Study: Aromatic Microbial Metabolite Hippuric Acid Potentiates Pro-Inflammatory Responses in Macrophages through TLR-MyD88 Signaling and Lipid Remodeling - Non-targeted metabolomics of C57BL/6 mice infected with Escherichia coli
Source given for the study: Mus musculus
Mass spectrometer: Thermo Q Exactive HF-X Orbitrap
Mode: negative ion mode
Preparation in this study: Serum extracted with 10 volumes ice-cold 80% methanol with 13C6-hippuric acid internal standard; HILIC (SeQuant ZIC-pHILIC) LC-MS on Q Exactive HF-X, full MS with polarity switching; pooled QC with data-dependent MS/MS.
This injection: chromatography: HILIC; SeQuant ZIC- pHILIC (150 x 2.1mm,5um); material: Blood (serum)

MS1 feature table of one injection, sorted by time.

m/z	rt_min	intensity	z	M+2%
306.0128	7.01	4.7e5	-	-
108.9018	7.01	2.0e5	-	-
212.9284	7.03	6.7e5	-	-
121.0295	7.05	3.5e6	-	-
75.0087	7.05	1.1e6	-	-
96.9671	7.05	1.9e5	-	-
155.0114	7.05	1.4e5	-	-
115.0764	7.07	4.5e6	-	-
314.9053	7.07	1.6e6	-	-
187.0975	7.07	6.1e5	-	-
259.9206	7.07	4.3e5	-	-
234.9212	7.07	2.9e5	-	-
292.8915	7.07	2.4e5	-	-
310.9020	7.07	2.2e5	-	-
205.0748	7.07	2.1e5	-	-
208.9289	7.07	2.0e5	-	-
208.9297	7.07	2.0e5	-	-
123.0215	7.07	1.7e5	-	-
215.0328	7.07	1.5e5	-	-
316.9020	7.07	1.4e5	-	-
392.8827	7.07	1.4e5	-	-
515.1036	7.07	1.3e5	-	-
198.0606	7.07	1.2e5	-	-
365.8886	7.07	1.2e5	-	-
390.8856	7.08	3.3e5	-	-
150.8865	7.08	2.0e5	-	-
517.1005	7.08	1.1e5	-	-
389.8891	7.08	9.7e4	-	-
94.9251	7.10	2.7e6	-	-
169.0981	7.10	1.4e6	-	-
144.8662	7.10	1.8e5	-	-
136.8629	7.10	1.4e5	-	-
115.0763	7.12	4.3e6	-	-
312.9083	7.12	3.5e6	-	-
258.9210	7.12	2.6e6	-	-
132.8677	7.12	5.4e5	-	-
304.0158	7.12	5.2e5	-	-
335.9020	7.12	4.2e5	-	-
457.1452	7.12	1.9e5	-	-
334.9128	7.12	1.6e5	-	-
330.9188	7.14	4.2e6	1	42
196.0648	7.14	3.0e6	1	-
134.8945	7.14	2.6e6	-	-
276.9315	7.14	1.1e6	-	-
329.9225	7.14	9.6e5	-	-
174.9566	7.14	9.0e5	-	-
311.9119	7.14	8.2e5	-	-
178.0542	7.14	5.6e5	-	-
253.9416	7.14	2.1e5	-	-
434.8926	7.14	1.6e5	-	-
573.0625	7.14	1.2e5	-	-
87.0451	7.16	3.3e6	-	-
112.9855	7.16	1.4e6	-	-
440.8720	7.16	4.3e5	-	-
251.9451	7.16	3.2e5	-	-
205.0747	7.16	2.6e5	-	-
277.9311	7.16	2.0e5	-	-
361.9744	7.16	1.9e5	-	-
198.8091	7.16	1.2e5	-	-
207.0719	7.16	1.2e5	-	-
381.9050	7.16	1.0e5	-	-
154.9282	7.16	9.8e4	-	-
96.9678	7.18	6.5e5	1	-
260.9177	7.18	2.4e5	-	-
138.0325	7.18	1.9e5	-	-
200.9510	7.18	1.3e5	-	-
96.9617	7.20	2.9e5	-	-
136.8629	7.20	1.3e5	-	-
92.9280	7.22	4.3e6	-	-
130.9571	7.22	2.5e6	-	-
209.9341	7.22	1.9e6	-	-
72.9431	7.22	1.2e6	-	-
355.9189	7.22	1.6e5	-	-
146.8633	7.22	1.4e5	-	-
301.9315	7.22	1.3e5	-	-
174.9640	7.22	1.0e5	-	-
278.9285	7.22	1.0e5	-	-
248.0541	7.23	2.5e6	1	-
252.9415	7.23	1.2e6	-	-
257.9247	7.23	6.4e5	-	-
96.9769	7.23	4.9e5	-	-
96.9221	7.23	4.4e5	-	-
275.9351	7.23	3.1e5	-	-
134.8646	7.23	2.9e5	-	-
315.9048	7.23	2.6e5	-	-
356.9151	7.23	2.3e5	-	-
152.8835	7.23	2.2e5	-	-
441.8719	7.23	1.7e5	-	-
233.9345	7.23	1.7e5	-	-
406.9021	7.23	1.7e5	-	-
208.9290	7.23	1.6e5	-	-
215.0924	7.23	1.3e5	-	-
138.0195	7.25	4.3e6	-	-
143.1076	7.25	4.0e6	-	-
87.0451	7.25	3.0e6	-	-
236.9280	7.25	2.5e5	-	-
391.8855	7.25	1.1e5	-	-
129.0919	7.27	2.0e6	-	-
84.0090	7.27	1.3e6	-	-
98.9736	7.27	6.4e5	-	-
